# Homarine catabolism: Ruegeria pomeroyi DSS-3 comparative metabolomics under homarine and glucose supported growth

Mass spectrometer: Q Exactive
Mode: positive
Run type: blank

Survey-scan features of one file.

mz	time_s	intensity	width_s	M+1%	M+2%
163.0978	323	7.0e4	7	-	-
150.1025	323	4.1e4	10	-	-
108.0561	323	3.6e4	11	-	-
176.0921	323	3.5e4	7	-	-
195.0878	323	3.4e4	5	-	-
134.0714	323	2.1e4	5	-	-
120.0558	323	2.0e4	12	-	-
198.1235	323	1.7e4	23	-	-
102.0666	324	1.2e5	4	-	-
89.0715	324	9.2e4	4	-	-
146.0926	324	8.7e4	6	-	-
117.0661	324	8.1e4	4	-	-
60.0582	324	6.9e4	43	-	-
156.0769	324	5.7e4	3	-	-
100.0510	324	5.6e4	4	-	-
139.0979	324	5.3e4	4	-	-
131.0816	324	5.1e4	6	-	-
115.0869	324	4.9e4	4	-	-
145.0972	324	4.6e4	4	-	-
126.1028	324	3.7e4	5	-	-
139.0865	324	2.6e4	6	-	-
127.0504	324	2.3e4	24	-	-
121.0762	324	1.5e4	10	-	-
181.1699	325	1.5e4	31	-	-
245.0954	325	1.4e4	63	-	-
210.0583	326	1.7e4	15	-	-
164.1070	326	1.6e4	14	-	-
174.1125	327	1.5e4	65	-	-
133.0634	328	2.2e4	6	-	-
423.1825	328	1.6e4	31	-	-
144.1020	329	1.5e4	46	-	-
229.1991	331	2.9e4	40	-	-
189.1387	332	2.3e4	46	-	-
146.1176	332	1.7e4	9	-	-
69.0454	333	2.8e4	24	-	-
148.0604	333	1.5e4	44	-	-
332.1621	334	1.8e4	47	-	-
164.1364	335	2.6e4	7	-	-
60.0674	335	2.0e4	11	-	-
424.3630	335	1.9e4	25	-	-
330.2638	335	1.9e4	73	-	-
227.2005	335	1.8e4	21	-	-
280.1651	335	1.6e4	6	-	-
383.2174	335	1.4e4	21	-	-
166.0862	336	1.3e5	31	11	-
199.1692	336	2.9e4	9	-	-
262.1435	336	2.2e4	10	-	-
150.0914	336	2.0e4	33	-	-
478.8648	336	1.8e4	18	-	-
187.1442	336	1.7e4	24	-	-
212.1645	336	1.6e4	32	-	-
295.2097	336	1.6e4	8	-	-
275.1035	336	1.5e4	7	-	-
182.1904	336	1.4e4	9	-	-
185.1284	337	2.7e4	21	-	-
397.2696	337	2.2e4	20	-	-
436.3419	337	1.8e4	124	-	-
244.1907	337	1.7e4	52	-	-
469.9381	338	2.2e4	177	-	-
302.1473	338	1.7e4	43	-	-
124.1033	338	1.7e4	16	-	-
120.0810	338	9.6e4	30	-	-
405.1994	338	1.6e4	61	-	-
290.2688	339	4.5e4	214	-	-
98.0605	339	1.8e4	5	-	-
278.2025	340	2.3e4	8	-	-
193.1587	340	2.0e4	143	-	-
218.9364	340	1.9e4	38	-	-
115.1232	340	1.9e4	20	-	-
247.1653	340	1.7e4	20	-	-
258.2791	341	2.3e4	24	-	-
380.3369	341	1.8e4	15	-	-
286.2123	341	1.6e4	58	-	-
148.0968	342	3.7e4	27	-	-
158.1176	342	3.3e4	31	-	-
262.1243	342	2.4e4	39	-	-
277.0948	343	3.2e4	49	-	-
316.2845	343	2.8e4	19	-	-
127.1249	344	4.9e4	26	-	-
216.0664	344	2.6e4	18	-	-
278.2112	344	2.4e4	15	-	-
128.1311	345	1.6e5	31	-	-
141.5099	345	2.7e4	11	-	-
91.0296	346	1.2e5	495	-	-
60.0582	346	1.1e5	28	-	-
536.1652	346	6.5e4	62	-	-
170.0595	346	4.2e4	17	-	-
445.1645	346	3.0e4	23	-	-
140.1434	347	8.8e4	28	-	-
220.1332	347	8.0e4	251	-	-
400.2438	347	4.2e4	7	-	-
123.0807	347	3.7e4	6	-	-
259.1476	347	3.3e4	31	-	-
140.9591	347	3.3e4	33	-	-
133.0635	347	3.0e4	18	-	-
61.0485	347	2.2e4	9	-	-
392.2872	348	4.3e4	12	-	-
84.0579	348	3.4e4	9	-	-
104.0373	348	3.3e4	124	-	-
138.0914	349	1.1e5	61	-	-
78.0344	349	5.5e4	11	-	-
133.0760	349	4.4e4	28	-	-
137.1072	349	3.7e4	14	-	-
69.0454	349	3.4e4	10	-	-
234.1852	349	3.3e4	27	-	-
198.1278	350	5.0e4	12	-	-
88.1126	350	4.0e4	9	-	-
493.3267	351	3.9e4	21	-	-
391.9603	351	3.4e4	34	-	-
67.0424	352	3.6e4	19	-	-
113.1075	352	3.6e4	16	-	-
278.9029	352	3.5e4	17	-	-
226.1589	353	6.1e4	12	-	-
66.0346	353	5.3e4	7	-	-
93.0452	353	4.2e4	25	-	-
175.1230	353	8.5e4	336	-	-
105.0451	354	8.7e4	47	-	-
80.0501	355	8.1e4	25	-	-
139.0180	355	4.8e4	37	-	-
329.2798	355	3.4e4	27	-	-
104.1074	356	3.4e4	13	-	-
139.0502	356	3.3e4	44	-	-
91.0548	357	5.4e4	7	-	-
140.6392	358	1.1e5	21	-	-
141.5102	358	1.1e5	26	-	-
96.0449	359	9.5e4	31	-	-
492.3236	359	9.2e4	34	-	-
98.0878	359	8.5e4	21	-	-
138.0550	360	1.4e5	22	-	-
151.1311	360	6.8e4	23	-	-
114.0665	360	3.5e4	6	-	-
119.0606	362	1.4e5	23	-	-
163.0557	362	1.3e5	23	-	-
141.0428	362	1.1e5	23	-	-
137.1155	362	8.3e4	30	-	-
120.0669	362	4.7e4	12	-	-
198.1488	362	4.3e4	95	-	-
143.0807	363	1.6e5	27	-	-
391.2839	363	1.4e5	55	-	-
339.2642	363	1.2e5	282	-	-
78.0345	363	9.3e4	14	-	-
161.0961	363	7.4e4	234	-	-
132.1020	363	7.1e4	31	-	-
226.8034	363	6.4e4	12	-	-
277.0946	363	5.7e4	6	-	-
141.1049	364	9.3e4	30	-	-
212.1433	364	6.8e4	42	-	-
281.1403	364	5.9e4	8	-	-
226.1799	365	5.1e4	31	-	-
69.0454	366	4.0e4	13	-	-
84.0568	366	3.3e4	10	-	-
96.0766	367	7.5e4	19	-	-
151.0973	368	1.6e5	6	-	-
125.0822	368	1.5e5	4	-	-
125.0712	368	1.3e5	6	-	-
85.0766	368	1.0e5	6	-	-
144.0868	368	9.4e4	22	-	-
226.8009	368	5.5e4	7	-	-
383.3990	368	4.6e4	15	-	-
343.2953	369	6.6e4	60	-	-
256.1655	369	4.7e4	56	-	-
384.3582	370	5.9e4	31	-	-
226.1590	370	5.0e4	38	-	-
116.1073	371	4.7e4	20	-	-
79.0419	371	4.5e4	12	-	-
313.1754	372	5.2e4	13	-	-
241.1546	374	1.0e5	353	-	-
290.2687	374	5.5e4	31	-	-
277.0948	374	4.2e4	44	-	-
137.1073	374	4.0e4	22	-	-
243.2068	374	4.0e4	10	-	-
198.1852	374	3.6e4	59	-	-
198.1278	374	3.5e4	21	-	-
400.2437	374	3.5e4	11	-	-
86.0970	374	2.6e4	7	-	-
123.0918	375	1.5e5	269	-	-
193.1336	375	3.4e4	34	-	-
60.0582	376	7.8e4	14	-	-
130.0864	376	3.5e4	121	-	-
195.0272	377	6.5e4	30	-	-
226.1801	377	4.7e4	51	-	-
234.1852	377	3.2e4	44	-	-
179.1259	377	2.2e4	17	-	-
493.3269	377	2.0e4	34	-	-
371.3626	377	1.9e4	5	-	-
105.0450	378	6.1e4	26	-	-
164.1364	378	1.9e4	59	-	-
140.1070	379	2.7e4	16	-	-
344.2984	379	1.9e4	10	-	-
475.2971	379	1.5e4	30	-	-
126.0915	380	2.3e4	10	-	-
332.1854	381	2.0e4	61	-	-
258.2791	381	1.8e4	56	-	-
380.3367	381	1.6e4	25	-	-
67.0298	381	1.6e4	57	-	-
124.1033	381	1.5e4	6	-	-
140.1433	382	1.7e4	12	-	-
60.0579	383	7.5e4	8	-	-
69.0455	383	2.6e4	6	-	-
610.1836	383	1.7e4	46	-	-
165.1387	384	2.1e4	67	-	-
162.1278	385	2.0e4	39	-	-
247.1652	385	1.5e4	31	-	-
340.2676	387	1.5e4	42	-	-
74.0607	389	1.7e5	6	-	-
127.0615	389	1.7e5	4	-	-
111.0668	389	1.6e5	4	-	-
123.0555	389	1.5e5	4	-	-
91.0507	389	1.5e5	4	-	-
100.0397	389	1.3e5	4	-	-
170.1287	389	1.2e5	5	-	-
176.1393	389	1.1e5	4	-	-
84.0450	389	1.1e5	5	-	-
279.1573	389	1.1e5	4	-	-
114.0552	389	9.9e4	7	-	-
105.0665	389	9.3e4	6	-	-
168.0689	389	9.1e4	9	-	-
153.1022	389	9.1e4	5	-	-
107.0608	389	8.8e4	4	-	-
121.0762	389	8.6e4	5	-	-
268.1038	389	8.4e4	4	-	-
262.1417	389	8.4e4	4	-	-
161.0921	389	8.3e4	4	-	-
244.1188	389	8.1e4	4	-	-
120.0558	389	8.0e4	6	-	-
123.0405	389	7.5e4	5	-	-
202.1801	389	6.6e4	4	-	-
72.0451	389	6.5e4	6	-	-
76.0763	389	6.3e4	4	-	-
133.0623	389	6.3e4	4	-	-
228.1238	389	6.0e4	4	-	-
194.1287	389	5.6e4	6	-	-
168.1237	389	5.6e4	4	-	-
90.0555	389	5.1e4	13	-	-
217.1075	389	4.6e4	6	-	-
144.1018	389	4.6e4	4	-	-
97.0653	393	1.6e4	50	-	-
122.0714	394	1.3e5	4	-	-
136.0869	394	7.8e4	6	-	-
154.0974	394	5.3e4	4	-	-
124.0759	394	1.9e4	37	-	-
120.0809	395	1.6e4	18	-	-
108.0578	395	1.4e4	18	-	-
230.2478	398	6.0e4	67	21	-
139.0501	398	2.7e4	7	-	-
148.0968	398	1.7e4	10	-	-
186.2216	399	1.9e4	40	-	-
153.0910	399	1.7e4	51	-	-
224.1644	400	1.7e4	45	-	-
175.1482	401	1.6e4	47	-	-
311.2327	402	1.6e4	36	-	-
157.1700	403	4.5e4	59	-	-
148.0967	403	1.6e4	6	-	-
211.1077	403	1.6e4	41	-	-
202.2166	404	1.7e4	51	-	-
139.0502	408	3.2e4	12	-	-
147.0804	409	3.5e4	70	-	-
332.1620	409	2.1e4	21	-	-
371.3266	409	1.5e4	37	-	-
199.1693	411	2.3e4	55	-	-
469.9381	413	1.5e4	52	-	-
150.0267	414	2.5e4	57	-	-
128.9536	415	7.6e4	49	-	-
69.0454	415	3.2e4	34	-	-
134.1177	415	1.8e4	44	-	-
139.0502	416	3.2e4	9	-	-
151.0971	416	2.7e4	16	-	-
155.1067	416	1.5e4	9	-	-
222.1488	417	2.1e4	57	-	-
188.1281	418	1.7e4	60	-	-
172.1696	419	2.6e4	31	-	-
142.1227	419	2.2e4	64	-	-
257.1495	419	1.7e4	38	-	-
148.0969	420	2.3e4	27	-	-
140.9591	420	1.7e4	48	-	-
154.0862	421	2.4e4	61	-	-
335.1575	421	1.6e4	44	-	-
120.0907	421	1.8e4	28	-	-
189.1233	421	1.5e4	27	-	-
72.0815	422	9.8e4	106	-	-
140.0818	422	9.2e4	4	-	-
117.0661	422	5.0e4	4	-	-
169.1085	422	2.5e4	7	-	-
156.0768	422	2.1e4	30	-	-
149.0822	422	2.0e4	8	-	-
131.0816	422	1.8e4	15	-	-
144.0768	422	1.8e4	13	-	-
170.0924	422	1.7e4	8	-	-
163.0978	422	1.6e4	10	-	-
416.8468	423	1.5e4	27	-	-
102.0343	423	1.5e4	18	-	-
302.1473	424	2.2e4	47	-	-
91.0952	424	2.1e4	18	-	-
538.1634	424	1.7e4	15	-	-
160.0968	424	1.6e4	51	-	-
100.0873	424	1.6e4	26	-	-
97.0844	425	4.7e4	7	-	-
139.0501	425	3.2e4	8	-	-
98.0906	425	2.2e4	9	-	-
244.1907	425	2.0e4	57	-	-
360.3235	425	1.8e4	36	-	-
355.3680	425	1.5e4	35	-	-
60.0582	426	9.3e4	41	-	-
145.9855	426	3.2e4	43	-	-
300.8851	428	1.5e4	7	-	-
185.1648	428	1.5e4	16	-	-
106.0752	429	1.9e4	44	-	-
148.0344	429	1.7e4	39	-	-
162.0761	430	1.2e5	20	-	-
119.0716	430	5.4e4	21	-	-
120.0779	430	3.8e4	21	-	-
182.0480	430	3.1e4	41	-	-
304.2844	430	1.7e4	12	-	-
142.1169	430	1.7e4	52	-	-
215.0878	430	1.6e4	8	-	-
143.0814	430	1.5e4	30	-	-
150.0914	430	1.5e4	9	-	-
209.1537	430	1.5e4	55	-	-
144.1019	431	3.2e4	23	-	-
170.1003	431	2.1e4	63	-	-
475.2972	431	1.9e4	23	-	-
118.0519	432	2.9e4	4	-	-
94.0456	432	2.3e4	27	-	-
405.1993	432	2.1e4	37	-	-
120.0658	432	2.0e4	21	-	-
186.1853	432	1.9e4	8	-	-
226.7901	432	1.8e4	15	-	-
233.1120	432	1.5e4	9	-	-
60.0581	433	1.0e5	5	-	-
105.0451	433	6.8e4	159	-	-
144.9275	433	4.1e4	68	-	-
151.0944	433	3.5e4	25	-	-
120.0799	433	2.8e4	7	-	-
250.1779	433	2.8e4	24	-	-
170.1287	433	2.0e4	8	-	-
152.1008	434	1.0e5	24	-	-
166.0832	434	3.7e4	18	-	-
142.0863	434	2.8e4	29	-	-
152.0706	434	2.7e4	17	-	-
352.2594	434	2.3e4	9	-	-
115.0869	434	2.2e4	15	-	-
60.0674	434	2.2e4	15	-	-
148.0394	434	2.0e4	29	-	-
80.9485	434	1.9e4	60	-	-
275.1034	434	1.9e4	15	-	-
85.1180	435	3.5e4	15	-	-
270.1482	435	2.0e4	13	-	-
85.3370	435	1.8e4	9	-	-
104.1074	435	1.6e4	13	-	-
67.1194	436	5.3e4	14	-	-
204.0438	436	4.7e4	31	-	-
121.0762	437	1.9e4	6	-	-
85.1474	437	3.7e4	20	-	-
128.9536	438	1.1e5	55	-	-
396.9162	438	2.8e4	20	-	-
85.3371	438	2.8e4	4	-	-
420.3320	438	2.4e4	15	-	-
86.1298	439	1.5e5	17	-	-
225.2073	439	1.2e5	126	-	-
278.9031	439	5.4e4	59	-	-
319.0547	439	2.9e4	8	-	-
158.0811	439	2.0e4	11	-	-
102.0343	439	1.9e4	12	-	-
317.1917	439	1.8e4	39	-	-
119.0843	439	1.6e4	20	-	-
126.1589	440	9.1e4	16	-	-
162.0088	440	4.1e4	46	-	-
84.9290	440	2.7e4	16	-	-
62.9825	441	6.3e4	68	-	-
91.0548	441	3.7e4	97	-	-
216.0665	441	3.4e4	19	-	-
250.1777	441	2.7e4	5	-	-
118.0549	441	2.3e4	6	-	-
161.0123	442	3.6e4	12	-	-
139.0944	442	2.9e4	21	-	-
107.9672	442	2.6e4	62	-	-
213.0937	442	2.2e4	27	-	-
60.0581	443	1.2e5	12	-	-
400.8873	443	7.0e4	75	-	-
180.0569	443	6.7e4	17	-	-
329.2797	443	4.1e4	41	-	-
228.2322	443	3.3e4	18	-	-
78.9563	443	2.5e4	28	-	-
175.1014	444	1.6e5	17	-	-
156.1019	444	4.4e4	81	-	-
226.7861	444	3.5e4	12	-	-
67.0424	445	2.9e4	93	-	-
232.0923	446	7.5e4	10	-	-
244.2637	446	2.6e4	11	-	-
91.0508	447	1.7e5	4	-	-
88.0511	447	1.6e5	4	-	-
176.1394	447	1.6e5	4	-	-
195.1236	447	1.5e5	4	-	-
111.0668	447	1.4e5	6	-	-
155.0814	447	1.2e5	7	-	-
232.1193	447	1.2e5	5	-	-
89.0351	447	1.0e5	4	-	-
265.1363	447	9.1e4	9	-	-
113.0462	447	8.5e4	5	-	-
115.0506	447	7.6e4	3	-	-
